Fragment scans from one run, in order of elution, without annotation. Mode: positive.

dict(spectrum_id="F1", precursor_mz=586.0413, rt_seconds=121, m_z=[586.0411, 559.0234, 558.0132, 546.7738, 496.0030, 475.9897, 393.9629, 353.0331, 352.9584, 344.2261, 339.0861, 313.2373, 313.2021, 303.1806, 302.0671, 300.1081, 288.0623, 227.9579, 212.1441, 204.9651, 200.2262, 151.0592], abundance=[195, 209, 999, 105, 136, 309, 145, 107, 116, 132, 123, 108, 119, 125, 134, 110, 107, 105, 105, 105, 154, 110])

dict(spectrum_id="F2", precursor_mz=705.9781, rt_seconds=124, m_z=[705.9786, 685.9656, 658.2179, 645.0114, 644.2181, 644.0064, 623.0339, 604.4257, 602.0087, 582.0124, 553.9550, 515.6833, 509.9936, 493.8114, 427.9869, 404.0330, 311.1792, 297.0204, 290.0054, 285.0642, 249.9931, 163.0413], abundance=[793, 130, 113, 144, 105, 999, 138, 132, 478, 189, 113, 107, 126, 107, 117, 119, 163, 109, 117, 124, 144, 128])

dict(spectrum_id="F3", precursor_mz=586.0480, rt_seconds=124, m_z=[586.0413, 559.0087, 558.0141, 556.6108, 541.0087, 539.9969, 484.1329, 475.9910, 455.9880, 413.9742, 393.9668, 385.2308, 329.2285, 305.1149, 295.1905, 287.9433, 283.0709, 269.9726, 267.8734, 227.9699, 220.8741, 99.9972], abundance=[219, 171, 999, 88, 101, 78, 83, 107, 135, 87, 128, 78, 78, 75, 84, 76, 79, 75, 84, 75, 94, 92])

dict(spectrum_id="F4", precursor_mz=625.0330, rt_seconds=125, m_z=[623.0303, 622.0283, 558.0139, 540.0043, 477.9876], abundance=[313, 999, 41, 128, 62])

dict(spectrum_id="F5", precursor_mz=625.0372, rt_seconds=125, m_z=[623.0297, 622.0282, 558.0136, 540.0036, 477.9872], abundance=[317, 999, 46, 134, 56])

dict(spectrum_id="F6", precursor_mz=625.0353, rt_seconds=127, m_z=[623.0298, 622.0280, 558.0137, 540.0046, 477.9872], abundance=[291, 999, 47, 115, 50])

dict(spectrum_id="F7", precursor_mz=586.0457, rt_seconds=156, m_z=[586.0464, 560.0253, 559.0278, 558.0112, 508.2265, 475.9821, 473.2217, 458.9621, 457.1015, 455.9862, 395.9669, 393.8379, 387.2074, 380.1602, 378.0004, 353.0405, 310.9956, 270.0020, 246.0613, 223.9214, 211.1638, 191.9572], abundance=[367, 136, 146, 999, 110, 155, 98, 102, 107, 150, 112, 134, 110, 155, 119, 112, 131, 129, 103, 110, 124, 122])

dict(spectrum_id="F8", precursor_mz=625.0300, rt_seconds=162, m_z=[623.0297, 622.0278, 558.0143, 540.0045, 477.9871], abundance=[288, 999, 48, 129, 50])

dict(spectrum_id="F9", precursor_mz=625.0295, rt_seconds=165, m_z=[623.0305, 622.0280, 558.0132, 540.0036, 477.9878], abundance=[319, 999, 43, 127, 52])

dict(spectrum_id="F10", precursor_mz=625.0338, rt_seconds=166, m_z=[623.0302, 622.0280, 540.0034, 477.9878], abundance=[309, 999, 119, 52])

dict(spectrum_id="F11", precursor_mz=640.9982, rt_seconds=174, m_z=[602.0200, 582.0029, 510.2047, 476.1884, 467.7377, 463.5428, 455.9882, 452.7322, 423.0993, 399.0145, 395.7021, 392.9676, 377.1201, 360.1761, 359.2714, 331.2205, 320.1990, 289.1226, 285.0844, 270.9697, 150.0252, 110.0742], abundance=[999, 250, 168, 210, 188, 188, 191, 239, 255, 171, 233, 171, 182, 174, 205, 222, 182, 166, 177, 168, 174, 216])

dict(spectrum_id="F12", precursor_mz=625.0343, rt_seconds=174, m_z=[623.0302, 622.0278, 540.0041, 477.9877], abundance=[314, 999, 126, 51])

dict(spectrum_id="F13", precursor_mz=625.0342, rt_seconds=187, m_z=[623.0300, 622.0280, 558.0141, 540.0035, 477.9868], abundance=[329, 999, 44, 121, 46])

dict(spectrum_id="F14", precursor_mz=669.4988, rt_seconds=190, m_z=[629.9432, 624.0340, 623.0243, 622.0286, 618.3396, 602.0139, 561.7296, 541.0257, 540.0009, 477.9921, 448.7611, 375.2003, 361.1879, 324.1271, 318.1500, 291.1202, 263.1705, 199.0755, 167.9612, 160.0778, 146.0733, 88.0383], abundance=[73, 71, 251, 999, 73, 144, 70, 110, 108, 107, 69, 70, 71, 72, 76, 78, 73, 74, 76, 75, 74, 90])

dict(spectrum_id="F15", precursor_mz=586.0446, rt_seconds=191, m_z=[586.0463, 558.0111, 475.9940, 459.6692, 451.2867, 450.9743, 411.9768, 393.9644, 331.2188, 311.1932, 299.0965, 295.1872, 290.9438, 254.9199, 245.9366, 231.1471, 191.0383, 138.0591, 128.0751, 112.0895, 102.0630, 98.0607], abundance=[301, 999, 320, 163, 133, 124, 129, 161, 126, 163, 139, 131, 126, 129, 122, 120, 126, 124, 129, 137, 190, 116])

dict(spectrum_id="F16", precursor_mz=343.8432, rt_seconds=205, m_z=[296.1651, 294.1599, 251.1509, 244.1639, 240.1263, 227.1248, 213.0933, 199.1391, 196.0561, 195.0715, 186.1196, 155.0893, 147.1135, 131.0139, 129.1026, 123.1166, 122.0964, 120.0810, 111.0681, 110.0712, 102.0531, 83.0601], abundance=[147, 101, 104, 274, 131, 139, 125, 123, 143, 103, 133, 102, 113, 98, 121, 121, 136, 257, 121, 999, 128, 196])

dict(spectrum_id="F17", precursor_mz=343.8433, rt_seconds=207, m_z=[341.1744, 313.1837, 266.1603, 258.1340, 244.1682, 240.1304, 222.1522, 221.1319, 195.0781, 181.0985, 147.1101, 136.0763, 130.0850, 129.1004, 121.0391, 120.0819, 116.0683, 111.0726, 110.0709, 103.0581, 96.0788, 84.0799], abundance=[137, 254, 131, 125, 228, 213, 120, 125, 168, 170, 177, 212, 156, 242, 233, 197, 275, 174, 999, 129, 224, 197])

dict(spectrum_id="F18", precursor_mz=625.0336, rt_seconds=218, m_z=[623.0298, 622.0276, 558.0140, 540.0035, 477.9866], abundance=[287, 999, 46, 138, 43])

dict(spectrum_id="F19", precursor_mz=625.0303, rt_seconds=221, m_z=[623.0297, 622.0281, 558.0149, 540.0037, 477.9871, 393.9691], abundance=[331, 999, 41, 133, 67, 46])

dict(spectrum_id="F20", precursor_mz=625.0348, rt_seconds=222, m_z=[623.0302, 622.0283, 558.0141, 541.0077, 540.0046, 477.9867], abundance=[330, 999, 42, 41, 116, 65])

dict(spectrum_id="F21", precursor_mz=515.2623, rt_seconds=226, m_z=[408.2175, 406.2693, 384.6573, 369.2406, 282.1217, 266.1641, 262.0995, 244.1648, 244.1318, 241.1810, 225.0977, 221.0838, 213.0732, 196.0619, 159.0883, 136.0726, 129.1018, 115.0380, 110.0723, 101.1054, 88.0792, 84.0813], abundance=[176, 180, 197, 190, 218, 282, 169, 519, 180, 204, 173, 173, 195, 190, 195, 187, 301, 192, 999, 173, 166, 214])

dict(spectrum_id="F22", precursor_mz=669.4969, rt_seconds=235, m_z=[623.0360, 623.0235, 622.0266, 602.0199, 582.0148, 563.7665, 540.0046, 488.8987, 478.7205, 475.7721, 459.2219, 435.2425, 413.9642, 404.6966, 333.6724, 321.2206, 252.7937, 244.1257, 228.1290, 173.0979, 155.0833, 129.1015], abundance=[162, 200, 999, 140, 95, 90, 180, 96, 90, 91, 100, 91, 88, 90, 93, 105, 87, 87, 87, 93, 109, 135])

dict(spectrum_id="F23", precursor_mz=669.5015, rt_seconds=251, m_z=[623.0369, 622.0269, 619.2543, 590.2502, 568.3255, 540.0007, 515.7466, 477.9887, 473.2715, 458.2386, 417.9796, 395.6981, 305.1393, 282.1108, 201.1217, 196.1520, 192.0314, 188.1127, 129.1075, 110.0742, 102.0571, 101.0688], abundance=[166, 999, 130, 119, 124, 145, 140, 124, 200, 119, 126, 128, 123, 137, 116, 151, 124, 130, 119, 128, 138, 198])

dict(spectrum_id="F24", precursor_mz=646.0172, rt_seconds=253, m_z=[644.0079, 566.7628, 428.2075, 412.1482, 400.2463, 363.1625, 341.1889, 272.1559, 268.1251, 244.1609, 229.1581, 208.1877, 195.1122, 166.0603, 164.9300, 163.0540, 121.0872, 116.0733, 112.0874, 104.0527, 86.0982, 84.0831], abundance=[999, 193, 193, 173, 359, 188, 173, 299, 197, 277, 185, 183, 231, 185, 193, 205, 185, 178, 366, 173, 202, 183])

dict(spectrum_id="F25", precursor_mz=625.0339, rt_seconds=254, m_z=[623.0298, 622.0280, 558.0153, 540.0046, 477.9877], abundance=[333, 999, 40, 129, 56])

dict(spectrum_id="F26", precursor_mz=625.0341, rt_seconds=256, m_z=[623.0306, 622.0284, 540.0045, 477.9879], abundance=[353, 999, 139, 62])

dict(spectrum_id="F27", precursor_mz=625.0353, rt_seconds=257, m_z=[623.0297, 622.0282, 558.0135, 540.0044, 477.9880], abundance=[329, 999, 47, 135, 52])

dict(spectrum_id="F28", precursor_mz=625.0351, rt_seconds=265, m_z=[623.0299, 622.0284, 558.0152, 540.0046, 477.9878], abundance=[321, 999, 49, 135, 57])

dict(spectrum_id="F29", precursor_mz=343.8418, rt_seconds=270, m_z=[295.1687, 288.1522, 280.1489, 265.1379, 249.0941, 240.1311, 239.1020, 217.1306, 209.0931, 205.9623, 183.1056, 157.1264, 155.0924, 150.0666, 149.1063, 144.0217, 125.0696, 120.0809, 110.0709, 108.0565, 93.0449, 84.0815], abundance=[152, 306, 148, 136, 171, 142, 212, 181, 167, 212, 152, 156, 164, 142, 162, 142, 152, 226, 999, 165, 234, 142])

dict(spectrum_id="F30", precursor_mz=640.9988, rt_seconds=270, m_z=[637.9678, 602.0212, 586.7878, 567.3070, 540.0006, 531.6990, 481.7784, 470.1567, 468.4472, 353.1814, 337.1015, 319.0999, 239.0681, 230.1118, 229.1583, 195.1160, 187.9328, 159.0899, 156.0792, 136.0777, 129.1019, 110.0694], abundance=[151, 999, 149, 149, 147, 165, 185, 143, 153, 183, 195, 157, 135, 215, 214, 159, 147, 159, 189, 137, 224, 193])

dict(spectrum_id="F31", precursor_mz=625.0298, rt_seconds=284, m_z=[623.0302, 622.0280, 541.0067, 540.0044, 477.9885, 393.9687], abundance=[341, 999, 45, 137, 51, 43])

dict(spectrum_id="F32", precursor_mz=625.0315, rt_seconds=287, m_z=[623.0293, 622.0275, 558.0138, 541.0076, 540.0043, 477.9866, 475.9908], abundance=[295, 999, 49, 41, 126, 57, 40])

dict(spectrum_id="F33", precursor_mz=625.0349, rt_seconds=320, m_z=[623.0296, 622.0278, 558.0140, 540.0032, 477.9862], abundance=[293, 999, 42, 134, 48])

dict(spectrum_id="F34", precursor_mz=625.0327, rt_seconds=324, m_z=[623.0298, 622.0275, 558.0147, 541.0069, 540.0043, 477.9877], abundance=[325, 999, 44, 40, 138, 55])

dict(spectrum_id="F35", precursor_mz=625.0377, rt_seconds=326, m_z=[623.0310, 622.0284, 558.0143, 540.0044, 477.9872], abundance=[349, 999, 46, 132, 59])

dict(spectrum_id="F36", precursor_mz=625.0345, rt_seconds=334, m_z=[623.0298, 622.0272, 558.0150, 541.0071, 540.0034, 477.9871, 393.9697], abundance=[295, 999, 55, 45, 141, 64, 45])

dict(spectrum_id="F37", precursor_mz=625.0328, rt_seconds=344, m_z=[623.0303, 622.0284, 558.0150, 540.0039, 477.9881, 393.9700], abundance=[329, 999, 43, 146, 58, 41])

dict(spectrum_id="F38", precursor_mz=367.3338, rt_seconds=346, m_z=[367.3349, 350.3221, 349.3176, 303.1231, 285.1149, 285.0602, 279.8463, 255.1741, 249.0962, 215.1863, 192.0177, 189.1024, 187.9520, 184.1710, 183.1849, 166.1569, 164.9199, 163.0871, 148.0766, 120.0854, 115.0445, 102.0691], abundance=[570, 150, 656, 150, 117, 128, 147, 143, 376, 123, 125, 115, 147, 330, 999, 137, 121, 114, 119, 119, 128, 176])

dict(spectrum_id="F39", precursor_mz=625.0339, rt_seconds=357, m_z=[623.0302, 622.0281, 558.0130, 541.0087, 540.0039, 477.9875, 393.9698], abundance=[345, 999, 47, 41, 146, 73, 43])

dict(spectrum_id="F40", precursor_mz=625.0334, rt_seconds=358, m_z=[623.0302, 622.0289, 558.0147, 540.0042, 477.9884, 393.9688], abundance=[365, 999, 44, 150, 57, 43])

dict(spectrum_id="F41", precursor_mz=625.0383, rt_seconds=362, m_z=[623.0313, 622.0278, 558.0148, 541.0068, 540.0032, 477.9879, 475.9922, 393.9680], abundance=[332, 999, 48, 41, 148, 56, 44, 46])

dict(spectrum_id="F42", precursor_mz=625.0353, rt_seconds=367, m_z=[623.0303, 622.0286, 558.0133, 541.0072, 540.0039, 477.9863, 393.9689], abundance=[368, 999, 45, 41, 145, 73, 50])

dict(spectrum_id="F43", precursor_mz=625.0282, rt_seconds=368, m_z=[623.0303, 622.0285, 558.0163, 541.0076, 540.0056, 477.9884, 393.9689], abundance=[374, 999, 57, 41, 157, 61, 44])

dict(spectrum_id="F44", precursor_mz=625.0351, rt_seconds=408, m_z=[623.0312, 622.0280, 558.0164, 541.0066, 540.0037, 477.9859, 393.9693], abundance=[326, 999, 43, 49, 139, 60, 43])

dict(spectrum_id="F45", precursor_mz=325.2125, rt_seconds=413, m_z=[325.2124, 316.0619, 310.2965, 309.1771, 283.2156, 268.3033, 248.9103, 245.0741, 221.1551, 207.1624, 206.1823, 204.8714, 185.1313, 179.0801, 177.1621, 133.0995, 132.0443, 125.0964, 119.0812, 116.0360, 105.0731, 103.0757], abundance=[999, 101, 101, 108, 101, 101, 110, 93, 125, 125, 93, 97, 101, 99, 119, 99, 125, 101, 114, 121, 108, 262])

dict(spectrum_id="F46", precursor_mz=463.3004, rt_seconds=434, m_z=[463.3018, 426.2292, 357.0372, 345.2324, 324.2705, 323.2532, 313.8325, 301.1389, 275.1809, 267.1065, 219.1025, 218.0828, 171.0591, 170.9941, 166.0064, 156.0748, 145.0160, 127.0426, 123.1168, 112.0495, 109.0984, 97.1007], abundance=[999, 95, 82, 102, 96, 187, 83, 89, 89, 120, 102, 133, 90, 92, 89, 122, 87, 82, 101, 102, 102, 117])

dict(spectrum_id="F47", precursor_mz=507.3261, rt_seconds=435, m_z=[507.3253, 385.1922, 369.1725, 340.3798, 334.0287, 327.1979, 316.2139, 313.2096, 311.0674, 310.1705, 298.9422, 288.1507, 285.2156, 244.8720, 230.0125, 225.0347, 217.1035, 211.1476, 210.0736, 201.0937, 196.2051, 172.0015], abundance=[999, 110, 118, 134, 110, 120, 128, 122, 122, 116, 126, 106, 128, 134, 134, 128, 116, 106, 110, 152, 142, 112])

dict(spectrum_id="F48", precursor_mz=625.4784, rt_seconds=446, m_z=[623.0308, 622.0283, 558.0161, 541.0052, 540.0054, 477.9863, 393.9673, 327.2278], abundance=[560, 999, 52, 66, 141, 68, 49, 130])

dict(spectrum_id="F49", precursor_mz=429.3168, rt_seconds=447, m_z=[429.3173, 427.2993, 413.4126, 378.7821, 340.2314, 329.2036, 325.3237, 324.3305, 301.1423, 264.7143, 259.1618, 256.9458, 210.0764, 184.9853, 184.8845, 179.0710, 169.0501, 158.0698, 157.0618, 149.0991, 121.0676, 97.9880], abundance=[999, 128, 84, 87, 91, 97, 157, 107, 163, 103, 88, 104, 91, 88, 128, 140, 87, 107, 88, 84, 99, 102])

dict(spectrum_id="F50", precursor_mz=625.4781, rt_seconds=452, m_z=[623.0296, 622.0280, 541.0071, 540.0026, 477.9862, 475.9930, 393.9676, 327.2280], abundance=[528, 999, 52, 146, 106, 48, 41, 107])

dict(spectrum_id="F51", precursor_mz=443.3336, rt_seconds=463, m_z=[443.3323, 427.3011, 398.2095, 360.1616, 359.1174, 319.1120, 317.8775, 310.1811, 299.8125, 288.9845, 233.1221, 232.1095, 230.1091, 219.8476, 205.1021, 142.9481, 139.0326, 131.0869, 120.0789, 108.0856, 102.0873, 101.0696], abundance=[999, 89, 88, 113, 86, 89, 113, 108, 96, 89, 113, 84, 84, 93, 84, 140, 106, 108, 118, 98, 96, 133])

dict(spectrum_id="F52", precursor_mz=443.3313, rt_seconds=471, m_z=[443.3355, 441.3093, 369.8065, 343.1208, 312.2989, 309.0022, 304.2581, 290.9135, 283.2015, 273.1402, 246.9415, 240.9776, 239.1482, 231.0929, 175.1465, 164.8995, 158.9581, 127.0694, 108.0545, 107.9698, 107.0547, 97.0986], abundance=[999, 89, 119, 99, 91, 108, 94, 88, 95, 83, 94, 86, 94, 81, 127, 85, 88, 88, 77, 141, 88, 89])

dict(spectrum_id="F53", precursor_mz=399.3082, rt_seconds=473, m_z=[399.3067, 365.2044, 353.2013, 334.1810, 309.1908, 296.3597, 273.1796, 269.1959, 261.1111, 234.0058, 222.0900, 215.1425, 199.0439, 189.0900, 176.0657, 174.9939, 143.0311, 134.0482, 116.0680, 112.0601, 97.9702, 91.0533], abundance=[999, 99, 103, 103, 105, 110, 105, 99, 112, 112, 108, 117, 101, 115, 99, 108, 105, 103, 119, 133, 105, 126])

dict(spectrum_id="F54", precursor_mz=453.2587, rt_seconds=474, m_z=[453.2583, 326.7988, 313.2165, 309.2260, 307.2612, 245.1301, 215.9539, 213.9867, 211.1553, 202.1294, 197.1416, 195.1179, 177.0510, 169.0347, 165.0885, 163.0821, 161.1384, 140.0681, 128.0752, 125.1075, 119.0854, 107.0855], abundance=[999, 97, 132, 90, 88, 90, 97, 97, 97, 87, 116, 104, 90, 106, 108, 101, 88, 118, 99, 102, 139, 118])

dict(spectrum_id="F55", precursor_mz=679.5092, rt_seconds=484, m_z=[677.4767, 353.2600, 352.2530, 351.2501, 349.2711, 305.2435], abundance=[56, 72, 350, 999, 93, 189])

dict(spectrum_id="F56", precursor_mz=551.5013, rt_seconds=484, m_z=[551.4957, 357.1876, 352.2422, 351.2476, 337.2224, 337.0618, 327.2214, 289.0959, 250.2324, 225.2234, 202.0363, 184.8881, 181.9484, 156.1065, 125.1298, 111.1174, 110.1035, 109.1008, 95.0840, 93.0674, 83.0910, 81.0723], abundance=[999, 121, 125, 272, 140, 125, 255, 167, 130, 127, 121, 142, 130, 132, 188, 153, 123, 146, 155, 159, 130, 201])

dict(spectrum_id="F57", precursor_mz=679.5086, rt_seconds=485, m_z=[353.2627, 352.2527, 351.2492, 349.2701, 305.2433], abundance=[66, 202, 999, 62, 104])

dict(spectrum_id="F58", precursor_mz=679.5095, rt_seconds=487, m_z=[677.5144, 677.4574, 473.1418, 353.2648, 353.2015, 352.2517, 351.2503, 349.2624, 327.2232, 325.2125, 305.2467, 299.2103, 233.1310], abundance=[43, 57, 63, 107, 49, 225, 999, 101, 70, 42, 171, 40, 44])

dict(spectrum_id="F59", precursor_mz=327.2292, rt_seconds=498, m_z=[327.2258, 282.2723, 250.2165, 245.8994, 236.1575, 233.9025, 230.1421, 227.8620, 211.1495, 187.1109, 177.0774, 174.8783, 163.1480, 149.1307, 142.0937, 133.0638, 124.0843, 109.1004, 102.0872, 97.1006, 93.0712, 87.0248], abundance=[999, 101, 101, 127, 131, 156, 127, 112, 112, 110, 112, 101, 109, 147, 101, 99, 109, 109, 136, 131, 103, 149])

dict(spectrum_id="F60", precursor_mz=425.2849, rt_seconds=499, m_z=[425.2864, 423.2877, 423.2263, 336.0296, 324.3268, 318.1466, 281.1214, 259.1617, 237.0442, 189.1252, 187.1516, 187.1081, 187.0266, 180.1750, 171.0044, 167.1071, 155.0059, 137.1312, 135.1136, 133.0628, 124.1024, 109.1025], abundance=[999, 65, 66, 63, 166, 73, 84, 72, 71, 73, 71, 76, 72, 66, 119, 71, 76, 70, 70, 72, 76, 68])

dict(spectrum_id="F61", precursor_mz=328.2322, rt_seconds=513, m_z=[328.2312, 284.2898, 273.2356, 272.2016, 251.0788, 229.1993, 211.0109, 199.1562, 194.1908, 167.1585, 147.0456, 138.1293, 137.1429, 135.1217, 123.1212, 111.0839, 110.0931, 105.0670, 95.0898, 89.0633, 79.0553, 71.9786], abundance=[999, 438, 461, 438, 438, 438, 430, 438, 684, 484, 461, 553, 561, 707, 438, 591, 492, 760, 522, 476, 645, 615])

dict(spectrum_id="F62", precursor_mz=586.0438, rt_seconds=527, m_z=[586.0449, 559.0128, 558.0141, 475.9882, 455.9801, 401.3009, 393.9692, 315.1965, 307.1461, 301.1688, 299.1448, 293.2233, 229.9822, 227.9249, 225.1039, 207.9813, 205.0477, 174.0197, 148.1201, 125.9938, 103.9899, 79.0058], abundance=[527, 171, 999, 191, 267, 116, 147, 107, 114, 114, 129, 140, 118, 104, 111, 122, 125, 127, 102, 154, 104, 144])

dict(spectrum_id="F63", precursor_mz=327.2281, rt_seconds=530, m_z=[327.2274, 325.2135, 286.1965, 285.2825, 247.2383, 241.9010, 219.0288, 213.1328, 203.8711, 194.0974, 192.0838, 175.1070, 172.1630, 172.0796, 163.1480, 158.1972, 149.1282, 147.0721, 137.1335, 125.0919, 121.0151, 105.0718], abundance=[999, 100, 93, 120, 93, 100, 93, 101, 93, 86, 108, 90, 95, 124, 90, 91, 100, 88, 86, 110, 110, 105])

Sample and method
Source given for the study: environmental samples
Instrument: maXis
Preparation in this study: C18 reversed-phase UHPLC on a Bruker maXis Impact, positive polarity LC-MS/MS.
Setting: cave
Material: bacterial isolate
Project: Cave Bacteria Metabolic Profiling
